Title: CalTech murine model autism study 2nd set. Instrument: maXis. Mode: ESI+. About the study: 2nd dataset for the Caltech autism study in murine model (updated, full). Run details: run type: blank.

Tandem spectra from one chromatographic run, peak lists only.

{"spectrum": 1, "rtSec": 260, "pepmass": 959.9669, "msms": {"124.0303": 10.3,"158.9634": 18.9,"275.1340": 13.3,"332.0063": 9.9,"337.1084": 9.4,"397.9020": 15.9,"482.9135": 10.3,"498.4931": 10.7,"784.1117": 11.6,"853.7986": 9.9,"898.8381": 10.7,"945.1085": 11.2,"945.4496": 16.3,"959.9608": 100.0}}

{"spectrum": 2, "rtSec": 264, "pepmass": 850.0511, "msms": {"83.0219": 7.4,"190.0114": 7.7,"246.9259": 8.9,"325.9667": 6.8,"354.0349": 9.8,"543.9612": 10.7,"675.9795": 15.4,"679.6686": 7.1,"736.2217": 7.4,"746.9505": 6.8,"807.6238": 12.1,"807.9874": 100.0,"809.0038": 30.2,"850.0429": 40.8}}

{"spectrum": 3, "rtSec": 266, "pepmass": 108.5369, "msms": {"87.0047": 18.0,"90.9434": 5.7,"96.0093": 7.5,"96.2697": 4.5,"98.5124": 100.0}}

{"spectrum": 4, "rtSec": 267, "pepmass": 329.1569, "msms": {"93.0211": 6.0,"132.9707": 9.1,"149.0569": 6.3,"207.0565": 7.7,"210.9583": 8.8,"260.9310": 6.0,"265.8491": 11.2,"285.1818": 7.7,"286.9703": 7.4,"288.9483": 9.8,"327.0991": 8.4,"329.1614": 100.0}}

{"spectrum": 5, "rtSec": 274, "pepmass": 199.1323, "msms": {"157.9967": 4.0,"158.9534": 7.7,"174.9715": 18.8,"176.9744": 28.3,"189.0369": 7.0,"199.1330": 100.0}}

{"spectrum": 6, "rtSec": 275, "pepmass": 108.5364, "msms": {"87.0005": 67.9,"95.0099": 62.5,"96.0122": 100.0,"98.9477": 26.8,"99.0137": 50.0,"99.9478": 55.4,"107.0247": 51.8}}

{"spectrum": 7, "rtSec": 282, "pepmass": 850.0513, "msms": {"187.1477": 6.7,"232.9203": 7.3,"246.8985": 7.9,"246.9180": 7.3,"257.9660": 8.5,"485.8077": 7.6,"546.7827": 10.5,"552.8773": 14.0,"565.4907": 7.9,"675.9256": 11.7,"678.9908": 9.3,"807.9999": 100.0,"848.0531": 6.7,"850.0571": 30.6}}

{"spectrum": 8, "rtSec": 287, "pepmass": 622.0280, "msms": {"207.9841": 15.0,"292.9467": 12.0,"316.9645": 14.5,"332.9470": 15.4,"347.1807": 11.1,"393.9869": 14.1,"413.9838": 17.5,"437.9909": 20.9,"456.8754": 17.1,"470.7614": 12.0,"502.3917": 12.0,"539.9908": 15.4,"563.1555": 11.5,"622.0251": 100.0}}

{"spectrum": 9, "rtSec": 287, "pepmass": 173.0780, "msms": {"84.9623": 8.9,"89.9406": 10.5,"131.0160": 6.4,"132.0036": 9.3,"133.9282": 8.6,"148.9792": 8.0,"149.9841": 5.4,"150.0153": 100.0,"151.0183": 4.5,"152.0471": 4.2,"168.0226": 9.6,"173.0779": 46.0}}

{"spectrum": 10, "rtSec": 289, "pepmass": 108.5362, "msms": {"77.9954": 60.7,"86.0094": 58.9,"87.0046": 100.0,"90.9043": 39.3,"96.0107": 50.0,"99.9477": 37.5}}

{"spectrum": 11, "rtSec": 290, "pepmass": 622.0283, "msms": {"129.0576": 8.6,"191.9612": 6.8,"250.9464": 7.4,"267.9443": 7.1,"274.9325": 11.4,"332.9785": 8.9,"393.9368": 9.2,"414.9653": 6.8,"429.3944": 10.2,"464.7576": 7.7,"474.9048": 7.1,"475.9952": 12.9,"587.1054": 8.3,"622.0276": 100.0}}

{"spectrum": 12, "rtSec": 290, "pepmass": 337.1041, "msms": {"134.9924": 12.7,"159.9684": 15.2,"217.8633": 10.5,"240.9230": 8.4,"240.9439": 8.9,"252.9576": 8.9,"290.9385": 7.6,"294.9145": 10.1,"313.1086": 6.8,"335.1252": 6.3,"337.1040": 100.0}}

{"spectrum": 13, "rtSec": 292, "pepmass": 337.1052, "msms": {"140.1075": 12.3,"235.1234": 10.3,"242.9967": 10.7,"257.0700": 6.2,"260.8626": 9.9,"264.9298": 6.2,"283.0798": 9.5,"310.9331": 9.5,"331.2135": 7.0,"335.1853": 10.7,"337.1035": 100.0}}

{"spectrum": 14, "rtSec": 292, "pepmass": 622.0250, "msms": {"180.9309": 8.0,"248.9778": 9.4,"288.9349": 8.4,"293.8926": 9.1,"301.9020": 11.8,"331.9500": 17.8,"373.9579": 8.4,"375.0686": 8.0,"393.9686": 11.8,"402.8379": 10.1,"475.9796": 10.1,"507.9396": 9.8,"576.8991": 8.0,"622.0298": 100.0}}

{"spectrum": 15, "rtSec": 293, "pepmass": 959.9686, "msms": {"83.0230": 6.4,"169.1460": 8.6,"228.0825": 8.9,"229.9206": 7.2,"439.9172": 7.5,"499.0455": 13.3,"556.8591": 6.7,"578.8550": 9.4,"627.2629": 6.9,"677.0455": 6.7,"824.2240": 7.2,"826.2683": 6.9,"957.9947": 9.4,"959.9656": 100.0}}

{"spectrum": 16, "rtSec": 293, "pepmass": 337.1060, "msms": {"183.0516": 7.6,"191.0865": 5.1,"216.9064": 3.8,"250.9393": 5.7,"265.9791": 7.6,"269.9894": 15.8,"276.2283": 7.9,"313.7657": 4.7,"319.2873": 6.6,"320.9021": 5.1,"337.1056": 100.0}}

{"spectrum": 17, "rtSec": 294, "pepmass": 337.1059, "msms": {"182.9843": 3.9,"183.0170": 6.0,"193.0433": 8.2,"215.9566": 6.4,"253.0433": 8.5,"254.0863": 3.9,"274.0823": 10.3,"313.2146": 8.5,"327.9051": 9.2,"335.0798": 11.0,"335.1732": 8.2,"335.2213": 7.8,"337.1033": 100.0}}

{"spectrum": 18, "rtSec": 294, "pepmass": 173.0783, "msms": {"104.0087": 7.1,"122.0223": 15.3,"129.9494": 6.5,"130.0089": 8.8,"131.9266": 8.8,"148.9734": 7.5,"149.0273": 11.9,"150.0155": 100.0,"154.9634": 12.6,"157.2070": 8.5,"173.0809": 21.1}}

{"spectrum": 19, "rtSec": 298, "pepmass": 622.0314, "msms": {"188.0681": 6.4,"247.9286": 6.4,"267.9367": 5.9,"328.9566": 5.9,"391.7496": 7.3,"404.9046": 6.1,"473.9228": 5.9,"475.9988": 11.1,"476.9199": 7.8,"539.9980": 10.6,"551.0038": 6.1,"597.4742": 7.5,"618.3394": 6.1,"622.0290": 100.0}}

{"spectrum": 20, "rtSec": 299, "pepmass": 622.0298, "msms": {"128.9956": 6.4,"182.9685": 8.2,"289.9405": 10.3,"290.9437": 12.1,"351.9616": 7.2,"374.9469": 7.7,"413.9748": 9.8,"428.9900": 8.0,"457.0207": 6.7,"475.9968": 6.2,"500.8369": 6.2,"539.9498": 6.4,"540.0181": 6.4,"622.0318": 100.0}}

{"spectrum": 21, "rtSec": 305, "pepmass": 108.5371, "msms": {"86.0081": 32.0,"87.0037": 100.0,"89.0189": 45.3,"96.0094": 42.7,"105.0180": 33.3}}

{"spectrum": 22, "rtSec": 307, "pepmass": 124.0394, "msms": {"84.9580": 45.0,"112.9671": 21.4,"124.0373": 100.0}}

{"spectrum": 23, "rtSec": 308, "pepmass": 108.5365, "msms": {"87.0058": 38.0,"96.0499": 5.0,"96.4237": 4.5,"97.4989": 6.5,"97.5127": 14.0,"98.5125": 100.0}}

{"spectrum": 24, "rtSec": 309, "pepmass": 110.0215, "msms": {"87.0043": 100.0,"96.0087": 31.1,"99.0152": 10.2,"105.0171": 8.5}}

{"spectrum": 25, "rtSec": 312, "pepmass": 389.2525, "msms": {"80.9458": 9.2,"154.9608": 9.8,"190.8619": 6.8,"197.0724": 9.8,"209.9718": 8.5,"230.9512": 7.1,"239.9440": 8.1,"270.9415": 13.2,"275.0963": 10.2,"311.6774": 8.8,"359.2676": 7.8,"366.9582": 7.1,"387.2377": 19.7,"389.2495": 100.0}}

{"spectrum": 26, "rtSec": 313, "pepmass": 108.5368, "msms": {"86.0042": 40.6,"87.0056": 100.0,"87.0982": 16.2,"98.0127": 44.6}}

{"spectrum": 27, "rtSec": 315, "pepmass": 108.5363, "msms": {"86.0080": 63.6,"87.0036": 100.0,"96.0016": 21.5,"99.0133": 23.4}}

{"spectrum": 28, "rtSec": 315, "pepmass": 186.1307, "msms": {"75.0219": 9.3,"127.0911": 12.5,"144.9768": 10.0,"144.9897": 13.1,"145.0749": 10.9,"145.1082": 10.6,"163.0007": 10.0,"163.1151": 100.0,"164.1131": 12.5,"177.9485": 10.3,"181.1232": 30.2,"181.9550": 14.0,"183.1353": 10.3,"186.1325": 34.9}}

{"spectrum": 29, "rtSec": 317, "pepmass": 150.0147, "msms": {"90.9769": 18.7,"107.0676": 7.7,"122.0163": 11.4,"132.0037": 45.0,"145.0105": 12.5,"150.0144": 100.0}}

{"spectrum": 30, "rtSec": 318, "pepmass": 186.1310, "msms": {"102.9706": 13.5,"107.0838": 11.5,"121.1038": 10.7,"145.1038": 42.5,"154.0778": 20.6,"162.0092": 9.9,"162.0968": 15.1,"163.0033": 23.4,"163.1176": 56.0,"163.9386": 9.9,"177.0884": 15.1,"181.1301": 36.1,"182.1243": 18.7,"186.1323": 100.0}}

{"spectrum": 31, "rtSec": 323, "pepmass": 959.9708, "msms": {"135.0015": 8.7,"384.2324": 9.5,"384.8969": 9.5,"539.6913": 10.2,"575.1326": 9.5,"669.7262": 9.1,"685.7299": 8.4,"821.0330": 9.8,"844.8929": 8.4,"862.9086": 8.0,"866.6772": 13.1,"922.0211": 12.0,"958.4600": 11.6,"959.9620": 100.0}}

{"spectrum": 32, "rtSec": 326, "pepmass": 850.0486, "msms": {"82.9460": 9.6,"83.0227": 14.8,"234.9205": 11.2,"498.8929": 10.8,"549.8950": 10.4,"672.8542": 12.4,"722.7614": 12.0,"744.9348": 10.0,"748.7811": 10.4,"807.9014": 15.2,"808.0035": 100.0,"809.0063": 13.2,"810.3824": 16.8,"850.0482": 39.2}}

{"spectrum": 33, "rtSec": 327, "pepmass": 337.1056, "msms": {"137.0023": 10.1,"179.0230": 11.5,"186.9229": 12.5,"194.9496": 13.0,"228.0390": 13.5,"252.9212": 16.3,"277.0082": 11.5,"291.1155": 19.2,"292.9643": 11.1,"296.8988": 12.5,"317.1962": 11.5,"331.2259": 10.6,"335.2169": 16.8,"337.1037": 100.0}}

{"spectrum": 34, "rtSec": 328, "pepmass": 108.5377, "msms": {"87.0046": 100.0,"98.1121": 50.9,"105.0149": 50.9}}

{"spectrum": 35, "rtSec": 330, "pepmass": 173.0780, "msms": {"130.9653": 7.9,"132.0096": 8.8,"132.9369": 9.3,"149.9415": 16.4,"149.9867": 4.7,"150.0153": 100.0,"157.9915": 9.9,"158.0217": 4.9,"171.0754": 8.2,"173.0798": 77.0}}

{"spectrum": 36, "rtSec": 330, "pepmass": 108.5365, "msms": {"87.0048": 100.0,"95.0162": 44.3,"95.0319": 36.4,"96.0088": 28.4}}

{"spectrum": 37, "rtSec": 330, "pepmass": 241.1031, "msms": {"86.9564": 8.8,"115.9591": 11.1,"138.9871": 11.5,"176.9594": 7.8,"190.0573": 9.7,"198.8546": 10.1,"199.0208": 7.8,"241.1068": 100.0}}

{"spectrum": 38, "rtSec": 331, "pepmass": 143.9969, "msms": {"83.0227": 80.3,"84.0229": 9.6,"120.0234": 7.0,"121.9799": 8.1,"122.0197": 100.0,"128.0724": 8.5,"142.0474": 11.2}}

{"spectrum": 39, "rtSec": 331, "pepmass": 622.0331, "msms": {"80.9467": 9.1,"158.9411": 9.1,"186.9660": 12.8,"245.9366": 9.5,"277.1324": 14.2,"353.0063": 10.6,"394.9582": 10.6,"410.8819": 10.6,"475.9996": 12.0,"500.7768": 10.2,"515.6013": 9.5,"516.9753": 12.8,"558.0243": 9.1,"622.0292": 100.0}}

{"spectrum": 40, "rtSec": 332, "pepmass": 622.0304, "msms": {"158.9682": 13.0,"236.9456": 10.3,"241.9425": 9.9,"320.9049": 11.9,"475.9968": 15.4,"477.9990": 18.6,"531.8126": 11.5,"534.9829": 14.2,"540.0194": 14.2,"540.0816": 12.6,"543.9870": 10.7,"556.8543": 10.7,"576.9173": 14.6,"622.0259": 100.0}}

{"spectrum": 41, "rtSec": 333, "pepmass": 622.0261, "msms": {"132.0991": 6.3,"140.0734": 6.3,"247.9633": 8.4,"289.9436": 17.1,"296.9128": 8.4,"324.9567": 7.9,"370.8615": 5.8,"397.9885": 10.8,"496.4655": 7.1,"497.1187": 7.6,"520.0023": 6.1,"539.9724": 7.6,"540.0092": 8.4,"622.0291": 100.0}}

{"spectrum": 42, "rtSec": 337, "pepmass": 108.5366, "msms": {"86.0072": 51.3,"87.0042": 69.7,"96.0112": 100.0,"98.0065": 39.5}}

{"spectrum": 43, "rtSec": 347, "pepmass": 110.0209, "msms": {"86.0064": 12.4,"87.0041": 100.0,"96.0093": 64.3,"98.0281": 19.2,"105.0143": 16.6,"107.0279": 19.2,"110.0204": 6.2}}

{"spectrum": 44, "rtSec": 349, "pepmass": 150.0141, "msms": {"86.0637": 6.9,"121.9668": 12.3,"128.0243": 25.1,"131.0860": 5.4,"131.9807": 10.8,"133.0544": 12.8,"150.0134": 100.0}}

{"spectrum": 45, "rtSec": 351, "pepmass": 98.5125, "msms": {"88.0187": 46.1,"89.0082": 47.7,"90.9473": 100.0,"96.0115": 89.2}}

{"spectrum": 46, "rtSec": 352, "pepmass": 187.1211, "msms": {"75.0273": 8.8,"84.9662": 12.3,"95.0136": 11.6,"98.9872": 7.4,"128.9495": 8.1,"144.9931": 6.3,"162.9937": 8.1,"163.9424": 12.3,"173.1152": 12.0,"180.9913": 7.4,"181.1216": 17.2,"181.9109": 8.1,"181.9475": 6.3,"187.1226": 100.0}}

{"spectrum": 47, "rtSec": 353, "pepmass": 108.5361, "msms": {"86.0091": 43.8,"87.0060": 51.6,"95.0322": 35.9,"96.0109": 100.0}}

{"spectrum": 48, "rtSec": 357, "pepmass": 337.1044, "msms": {"178.9636": 10.1,"183.0431": 9.3,"188.9198": 9.3,"214.9293": 7.8,"223.0013": 15.6,"250.9359": 4.7,"254.9756": 11.3,"292.9235": 9.7,"298.8529": 5.4,"315.9301": 10.1,"329.9040": 8.9,"337.1057": 100.0}}

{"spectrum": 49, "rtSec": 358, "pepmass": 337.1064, "msms": {"83.8771": 12.1,"128.9840": 10.1,"183.0504": 11.6,"191.0086": 13.1,"236.8729": 16.7,"246.1888": 15.1,"250.9013": 10.1,"267.0523": 12.1,"281.0877": 12.1,"302.9149": 10.1,"318.2193": 9.6,"324.8698": 12.1,"335.2002": 15.1,"337.1025": 100.0}}

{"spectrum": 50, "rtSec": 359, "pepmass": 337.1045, "msms": {"83.0190": 5.1,"141.0024": 9.6,"164.9309": 6.0,"172.1965": 10.8,"208.9875": 6.0,"241.0760": 7.8,"243.0158": 12.0,"259.0320": 8.1,"286.8634": 10.5,"292.9056": 6.6,"294.9152": 7.8,"309.9722": 5.1,"335.2281": 12.3,"337.1040": 100.0}}

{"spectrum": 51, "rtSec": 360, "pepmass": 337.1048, "msms": {"167.0247": 6.0,"215.0711": 6.0,"249.0004": 9.0,"256.9815": 5.7,"267.1687": 5.7,"278.8981": 14.2,"292.9580": 4.4,"293.9999": 9.3,"294.8688": 6.3,"295.9998": 4.4,"310.9720": 10.6,"314.1557": 4.9,"335.2243": 13.6,"337.1064": 100.0}}

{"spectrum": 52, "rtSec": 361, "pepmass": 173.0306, "msms": {"76.9292": 9.1,"84.9560": 9.9,"104.0118": 17.9,"116.0801": 12.9,"122.0225": 12.5,"122.9637": 12.9,"123.0454": 4.2,"132.0050": 6.8,"148.9941": 4.2,"149.8985": 7.6,"150.0169": 100.0,"162.0092": 19.0}}

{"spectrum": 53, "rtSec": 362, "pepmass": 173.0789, "msms": {"80.8733": 5.3,"84.9616": 7.6,"128.9193": 8.4,"128.9906": 5.3,"132.0021": 14.1,"150.0162": 100.0,"151.0070": 8.8,"167.0374": 8.8,"173.0827": 61.8}}

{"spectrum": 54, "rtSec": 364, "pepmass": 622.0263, "msms": {"80.9427": 14.7,"223.0031": 11.9,"236.1422": 11.2,"290.9281": 9.4,"314.8829": 9.8,"331.9564": 10.1,"393.9832": 14.0,"436.4889": 11.5,"455.2439": 10.8,"476.0018": 15.0,"538.9545": 11.9,"539.9989": 12.6,"588.0925": 12.2,"622.0289": 100.0}}

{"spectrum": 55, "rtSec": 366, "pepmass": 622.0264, "msms": {"147.0449": 9.7,"149.0266": 7.7,"289.9445": 9.2,"293.9114": 7.7,"331.9572": 12.2,"351.9550": 9.2,"413.9866": 9.7,"432.8614": 8.5,"464.6531": 7.0,"511.0073": 7.0,"554.8381": 8.2,"556.0266": 7.0,"580.8843": 7.2,"622.0256": 100.0}}

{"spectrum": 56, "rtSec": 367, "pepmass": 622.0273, "msms": {"208.9213": 4.7,"245.9384": 8.8,"247.9367": 8.8,"291.9296": 8.3,"296.9977": 4.9,"338.9372": 5.6,"351.2326": 6.8,"351.9558": 4.9,"387.9265": 5.6,"515.5377": 5.8,"540.0056": 10.3,"558.0129": 7.3,"558.9145": 5.1,"622.0288": 100.0}}

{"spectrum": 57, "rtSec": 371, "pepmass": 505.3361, "msms": {"170.8554": 6.6,"230.9256": 8.8,"232.9303": 9.4,"269.8982": 7.7,"276.9311": 8.8,"313.9536": 8.0,"342.9309": 7.7,"357.1353": 7.7,"389.6650": 7.4,"393.1309": 6.6,"412.8093": 8.3,"450.9632": 8.0,"482.8726": 7.7,"505.3307": 100.0}}

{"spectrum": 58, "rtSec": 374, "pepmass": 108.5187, "msms": {"86.0752": 39.0,"87.0051": 100.0,"96.0070": 72.9}}

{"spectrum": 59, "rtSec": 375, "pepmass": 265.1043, "msms": {"156.9769": 4.5,"156.9985": 5.0,"204.0408": 6.9,"205.0271": 5.7,"213.9213": 5.7,"218.0302": 7.3,"220.9729": 4.7,"222.9032": 7.8,"226.9540": 2.8,"243.1278": 5.4,"247.2135": 5.9,"247.2340": 5.0,"265.1053": 100.0}}

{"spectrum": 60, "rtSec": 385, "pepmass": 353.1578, "msms": {"80.9473": 6.7,"82.9463": 8.2,"131.0957": 10.0,"158.9637": 8.2,"179.0731": 6.4,"183.0649": 7.0,"202.8946": 10.0,"279.1518": 7.0,"280.9724": 15.8,"310.1056": 10.3,"317.1246": 11.5,"335.2458": 8.2,"351.2097": 9.4,"353.1604": 100.0}}

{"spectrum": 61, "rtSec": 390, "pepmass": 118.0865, "msms": {"112.5264": 7.2,"118.0864": 100.0}}

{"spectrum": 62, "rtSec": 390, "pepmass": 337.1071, "msms": {"99.9879": 9.4,"162.9125": 9.4,"179.0124": 12.7,"193.0036": 13.1,"218.9238": 9.4,"220.0294": 11.1,"222.9440": 8.2,"251.9813": 13.5,"293.9316": 12.3,"294.0706": 8.2,"296.9112": 9.4,"321.0322": 8.2,"335.2114": 19.3,"337.1027": 100.0}}

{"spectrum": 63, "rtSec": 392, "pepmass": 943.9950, "msms": {"134.9992": 19.9,"300.1023": 9.6,"321.1660": 8.8,"406.1824": 11.1,"456.3277": 8.8,"610.8250": 10.7,"613.6414": 11.5,"646.7844": 8.8,"653.2665": 9.6,"705.5562": 11.5,"849.7874": 8.8,"882.9012": 10.3,"941.7192": 10.0,"943.9918": 100.0}}

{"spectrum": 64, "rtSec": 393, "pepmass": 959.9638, "msms": {"83.0256": 11.9,"158.9374": 15.2,"240.1340": 16.0,"387.8661": 11.1,"420.8857": 10.2,"574.7897": 13.1,"729.2792": 17.2,"748.7610": 11.9,"803.1132": 11.1,"823.8373": 13.5,"841.7625": 11.5,"909.1328": 10.2,"958.4365": 14.3,"959.9594": 100.0}}

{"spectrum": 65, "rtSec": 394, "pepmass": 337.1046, "msms": {"80.9479": 17.7,"176.9368": 8.8,"241.9204": 9.2,"254.8780": 10.4,"274.9366": 8.0,"276.9514": 10.0,"279.0233": 9.2,"296.9850": 14.1,"309.2208": 9.2,"312.9431": 13.7,"331.2131": 11.6,"335.1235": 8.0,"335.2191": 30.9,"337.1009": 100.0}}

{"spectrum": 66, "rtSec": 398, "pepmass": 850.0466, "msms": {"175.9855": 14.1,"316.9638": 19.6,"328.9511": 14.1,"358.1388": 14.6,"359.0728": 15.1,"446.8245": 16.6,"543.9490": 13.1,"563.9739": 14.6,"659.3397": 14.1,"802.7886": 17.1,"807.9960": 100.0,"808.0705": 16.1,"808.9764": 19.6,"850.0543": 53.8}}

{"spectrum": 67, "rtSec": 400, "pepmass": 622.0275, "msms": {"148.0420": 10.5,"220.9375": 7.7,"258.9498": 7.1,"278.8545": 8.4,"385.8766": 7.7,"393.9630": 7.4,"425.5164": 8.4,"460.7253": 7.4,"484.8723": 10.5,"507.8221": 8.4,"510.8200": 8.4,"518.8992": 7.4,"558.0317": 10.2,"622.0320": 100.0}}

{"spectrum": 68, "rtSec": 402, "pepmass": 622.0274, "msms": {"270.9201": 8.2,"278.3176": 9.0,"295.7744": 8.8,"307.9557": 7.3,"413.9706": 9.3,"476.0056": 9.9,"480.7998": 8.2,"485.8852": 8.8,"495.1250": 8.5,"500.8151": 7.6,"502.9872": 8.5,"548.9702": 9.3,"620.0424": 8.2,"622.0286": 100.0}}

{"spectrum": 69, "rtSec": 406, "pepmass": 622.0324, "msms": {"186.9556": 7.8,"208.9200": 6.7,"312.9302": 10.6,"331.9484": 6.5,"337.1048": 14.5,"417.9702": 7.0,"428.9748": 6.5,"450.0423": 8.0,"477.9893": 15.8,"478.8258": 8.3,"487.0202": 6.2,"576.7651": 7.8,"619.0157": 6.7,"622.0281": 100.0}}

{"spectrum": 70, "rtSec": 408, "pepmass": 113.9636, "msms": {"89.9986": 12.4,"90.9494": 8.0,"108.0168": 16.3,"108.9571": 8.0,"112.0102": 4.4,"113.9643": 100.0}}

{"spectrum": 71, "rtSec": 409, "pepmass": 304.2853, "msms": {"85.1008": 8.8,"113.0596": 5.9,"122.0811": 15.5,"166.9155": 4.6,"171.1013": 15.5,"263.0598": 12.1,"267.9854": 7.9,"304.2895": 100.0}}

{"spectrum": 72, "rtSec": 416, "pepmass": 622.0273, "msms": {"141.0952": 7.0,"249.8990": 7.0,"267.9370": 9.8,"291.9362": 8.1,"292.9265": 6.5,"312.8522": 6.7,"329.9655": 7.3,"331.9545": 10.7,"363.9457": 7.6,"370.8482": 7.6,"457.9960": 15.2,"483.1863": 7.0,"558.0308": 6.7,"622.0321": 100.0}}

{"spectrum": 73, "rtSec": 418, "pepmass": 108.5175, "msms": {"87.0018": 100.0,"88.0023": 54.8,"89.0196": 83.9,"96.0016": 51.6,"101.0128": 51.6}}

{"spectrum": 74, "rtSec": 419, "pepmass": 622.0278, "msms": {"83.0169": 8.2,"90.1055": 6.9,"143.0116": 8.7,"186.9614": 11.4,"225.0185": 7.9,"316.8334": 7.9,"368.9278": 8.2,"373.9677": 6.9,"448.3431": 9.3,"472.9662": 10.1,"477.9956": 7.7,"516.7903": 7.1,"522.1331": 9.3,"622.0274": 100.0}}

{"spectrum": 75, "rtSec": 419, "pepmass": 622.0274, "msms": {"224.8719": 8.1,"253.9763": 6.5,"285.1381": 6.5,"324.7941": 8.1,"333.9460": 9.9,"403.9602": 6.8,"449.8995": 7.1,"469.2833": 15.4,"550.7883": 7.1,"550.8912": 8.6,"581.6669": 9.7,"619.2764": 6.8,"619.4243": 9.2,"622.0317": 100.0}}

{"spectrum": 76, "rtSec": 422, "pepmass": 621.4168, "msms": {"90.9807": 2.9,"98.9242": 3.9,"126.0571": 3.7,"135.0047": 3.7,"265.9459": 2.6,"291.9377": 2.8,"344.8927": 3.2,"497.3917": 3.4,"514.0172": 2.9,"540.0110": 4.7,"571.9962": 3.2,"576.8689": 4.5,"618.8795": 2.7,"621.4193": 100.0}}

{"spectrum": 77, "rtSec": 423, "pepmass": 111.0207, "msms": {"79.0155": 16.6,"87.0040": 100.0,"88.0047": 24.1,"89.0031": 22.8,"96.0097": 40.7,"97.0096": 24.1,"98.0023": 22.8,"99.0138": 24.8,"100.0094": 35.9,"107.0302": 29.0,"109.0168": 19.3}}

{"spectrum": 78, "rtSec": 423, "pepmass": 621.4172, "msms": {"166.0003": 3.7,"183.9545": 3.7,"206.9751": 4.4,"208.9592": 4.6,"246.9259": 3.5,"353.9555": 3.7,"413.9778": 4.0,"433.9589": 4.1,"459.4201": 5.2,"540.0270": 5.5,"560.9398": 4.4,"602.5992": 3.7,"619.4201": 5.0,"621.4175": 100.0}}

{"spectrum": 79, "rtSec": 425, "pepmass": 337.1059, "msms": {"80.9434": 6.3,"168.9037": 5.0,"179.0321": 7.1,"186.9145": 5.8,"205.0213": 6.3,"208.8635": 7.4,"218.0310": 5.0,"260.0418": 7.7,"267.9258": 7.9,"299.2179": 5.8,"310.8922": 5.3,"314.8697": 6.3,"335.2229": 17.5,"337.1037": 100.0}}

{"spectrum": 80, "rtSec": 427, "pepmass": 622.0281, "msms": {"166.8756": 12.3,"183.9456": 17.3,"222.0744": 12.3,"265.9488": 16.9,"270.8727": 12.8,"289.9437": 14.2,"321.1719": 15.1,"332.9561": 13.7,"354.8638": 11.4,"459.8814": 12.3,"475.0578": 14.6,"475.9843": 11.0,"562.9526": 12.3,"622.0352": 100.0}}

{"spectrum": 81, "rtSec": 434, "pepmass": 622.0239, "msms": {"247.9220": 10.3,"258.1349": 10.6,"267.9426": 10.9,"330.8829": 7.8,"332.9374": 7.5,"380.3053": 7.5,"393.9770": 17.6,"411.1140": 9.0,"416.9595": 12.9,"483.8083": 8.8,"522.8228": 7.2,"619.3990": 31.8,"620.4069": 10.6,"622.0287": 100.0}}

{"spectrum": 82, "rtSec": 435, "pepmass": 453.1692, "msms": {"133.0847": 2.4,"164.9294": 2.7,"171.9949": 2.7,"193.1614": 3.8,"194.9362": 2.4,"198.8756": 2.4,"218.8850": 2.6,"250.9432": 2.6,"281.0129": 3.3,"315.0152": 3.7,"341.2326": 2.7,"366.3673": 2.4,"416.8820": 2.5,"453.1667": 100.0}}

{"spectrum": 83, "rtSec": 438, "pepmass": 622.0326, "msms": {"83.0224": 13.0,"212.9223": 15.2,"243.9492": 13.8,"310.9958": 29.7,"334.9598": 14.9,"366.9728": 13.0,"401.8685": 15.6,"423.8774": 14.9,"478.0061": 19.0,"541.0126": 13.8,"558.0195": 17.8,"560.9751": 15.2,"619.3950": 14.9,"622.0270": 100.0}}

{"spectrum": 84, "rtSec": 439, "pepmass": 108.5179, "msms": {"86.0075": 36.3,"87.0043": 100.0,"95.9917": 24.8,"96.0110": 29.2,"97.0080": 20.3,"97.9535": 20.3,"99.0042": 27.4}}

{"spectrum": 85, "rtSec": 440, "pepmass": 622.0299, "msms": {"245.9313": 11.0,"291.9380": 11.0,"304.9413": 10.6,"314.9693": 14.0,"331.9553": 19.3,"398.0625": 14.0,"413.1823": 11.4,"426.8286": 10.6,"433.3100": 14.0,"506.8920": 11.7,"514.9474": 11.0,"522.8382": 14.4,"619.4214": 10.6,"622.0320": 100.0}}

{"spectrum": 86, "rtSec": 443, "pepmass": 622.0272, "msms": {"159.0020": 8.1,"225.9461": 5.4,"247.9237": 6.6,"249.9380": 8.3,"272.9153": 6.2,"356.9186": 5.4,"395.3097": 5.2,"425.2886": 6.8,"477.9947": 11.0,"516.8857": 11.2,"540.0104": 8.5,"558.0374": 10.2,"619.3875": 9.1,"622.0287": 100.0}}

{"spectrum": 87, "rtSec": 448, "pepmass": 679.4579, "msms": {"117.0979": 5.3,"129.0458": 7.1,"136.9165": 5.1,"252.0625": 5.3,"309.0528": 5.1,"382.0471": 6.2,"386.9194": 5.5,"500.8867": 6.7,"504.7882": 6.4,"509.9529": 5.3,"547.0535": 5.3,"549.4917": 6.0,"555.7878": 5.5,"679.4630": 100.0}}

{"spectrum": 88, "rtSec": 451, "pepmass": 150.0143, "msms": {"90.9641": 10.8,"90.9759": 10.5,"105.0510": 7.8,"107.9476": 8.5,"122.0162": 8.8,"128.0187": 29.7,"131.0640": 9.5,"132.0052": 49.7,"137.0594": 10.5,"138.0495": 12.1,"138.9534": 10.1,"140.9539": 12.7,"146.0340": 10.5,"150.0135": 100.0}}

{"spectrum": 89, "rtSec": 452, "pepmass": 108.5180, "msms": {"86.0104": 37.4,"87.0056": 100.0,"94.0161": 62.6,"96.0094": 67.0,"97.0095": 33.0,"98.0168": 24.2,"100.0294": 25.3}}

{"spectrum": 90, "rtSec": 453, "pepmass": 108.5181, "msms": {"87.0019": 92.0,"90.9463": 39.7,"94.9963": 33.3,"96.0104": 100.0}}

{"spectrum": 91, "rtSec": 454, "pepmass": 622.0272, "msms": {"181.1085": 10.7,"201.0305": 8.1,"206.9704": 6.5,"235.8923": 8.8,"275.2047": 8.8,"281.0101": 6.0,"289.0597": 7.8,"444.7967": 7.5,"455.9917": 6.2,"458.7817": 6.8,"468.8307": 7.5,"520.9543": 6.2,"584.9706": 8.1,"622.0260": 100.0}}
